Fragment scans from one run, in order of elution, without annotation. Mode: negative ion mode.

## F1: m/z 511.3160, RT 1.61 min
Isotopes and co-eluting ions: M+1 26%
{"data": [[451.3248,999],[391.1405,50],[333.2032,50],[298.0905,50],[275.1947,620],[253.0886,100],[244.0888,75],[216.0979,50],[201.0373,75],[136.9661,25],[135.9828,25],[122.9783,125],[79.9602,50],[59.0161,75]]}

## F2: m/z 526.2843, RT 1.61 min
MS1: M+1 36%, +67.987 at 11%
{"data": [[511.2125,83],[451.3308,83],[333.2622,56],[301.2115,999],[288.0634,56],[275.2064,139],[257.2325,139],[242.0490,56],[224.0383,56],[203.1850,56],[152.9977,56],[122.9783,83],[79.9589,56],[59.0139,56]]}

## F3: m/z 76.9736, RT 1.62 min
{"data": [[76.9727,696],[59.9700,999]]}

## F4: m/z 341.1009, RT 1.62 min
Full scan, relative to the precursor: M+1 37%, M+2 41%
{"data": [[283.2562,205],[146.0830,205],[126.9084,205],[124.0137,205],[122.9721,999],[98.9620,205],[96.9425,103],[95.9364,103],[94.9863,103],[91.0559,103],[81.9517,103],[80.9712,205],[79.9602,103],[59.0204,103]]}

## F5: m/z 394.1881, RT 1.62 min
{"data": [[387.0602,124],[330.2113,124],[241.1600,124],[233.0114,124],[152.1073,124],[122.9768,999],[121.9907,186],[108.0149,186],[80.9649,124],[79.9552,62],[64.9706,62],[63.9652,62],[61.9858,248],[59.0107,124]]}

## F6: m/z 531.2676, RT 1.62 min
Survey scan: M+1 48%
{"data": [[487.2473,999],[472.2239,782],[122.9768,22],[78.9231,22],[61.9913,22]]}

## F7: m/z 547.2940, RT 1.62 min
{"data": [[503.2275,827],[488.2342,333],[487.2504,999],[485.2392,222],[475.2122,555],[474.2079,333],[472.2300,648],[459.2681,222],[243.0120,222],[152.9943,222],[122.9752,555],[94.9836,111],[80.9130,111],[61.9891,333]]}

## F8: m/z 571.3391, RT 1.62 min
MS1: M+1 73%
{"data": [[547.2214,196],[535.2492,131],[527.2004,131],[509.2191,131],[503.2338,131],[275.1925,999],[253.0909,327],[163.0231,65],[140.9852,65],[123.9902,65],[122.9877,65],[116.9209,65],[96.9563,131],[59.0150,131]]}

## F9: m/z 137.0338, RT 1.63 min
{"data": [[94.9808,74],[93.0338,41],[80.9636,21],[79.9602,35],[76.9703,999],[59.9667,21]]}

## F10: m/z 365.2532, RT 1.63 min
{"data": [[338.1338,24],[122.9768,999],[94.9794,143],[79.9590,192]]}

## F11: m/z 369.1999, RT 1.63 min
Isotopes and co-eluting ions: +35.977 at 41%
{"data": [[283.0292,342],[271.2112,427],[198.0952,256],[177.0160,171],[155.0803,171],[154.0233,171],[139.0744,171],[126.9068,256],[124.0028,171],[122.9752,999],[96.9605,171],[80.9661,171],[79.9577,256],[59.0118,256]]}

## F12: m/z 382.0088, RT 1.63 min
{"data": [[338.0511,293],[271.2089,293],[194.0084,293],[192.0345,734],[162.0217,293],[153.0430,293],[126.0013,293],[124.9718,440],[124.0106,293],[122.9783,999],[119.9751,293],[87.0092,293],[80.9649,440],[79.9564,440]]}

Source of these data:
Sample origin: Haliotis discus hannai
Instrument: ABI Sciex 5600 TripleTOF
Treatment: 31 °C acute heat for 3 hours
Method: negative ion mode, HILIC
Material: hepatopancreas
Acclimation: 30 °C for 62 days
This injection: heat exposure: group H exposure to 31°C for 3hours; chromatography: HILIC; Acquity UPLC BEH Amide (100 x 2.1mm, 1.7µm)
Dataset: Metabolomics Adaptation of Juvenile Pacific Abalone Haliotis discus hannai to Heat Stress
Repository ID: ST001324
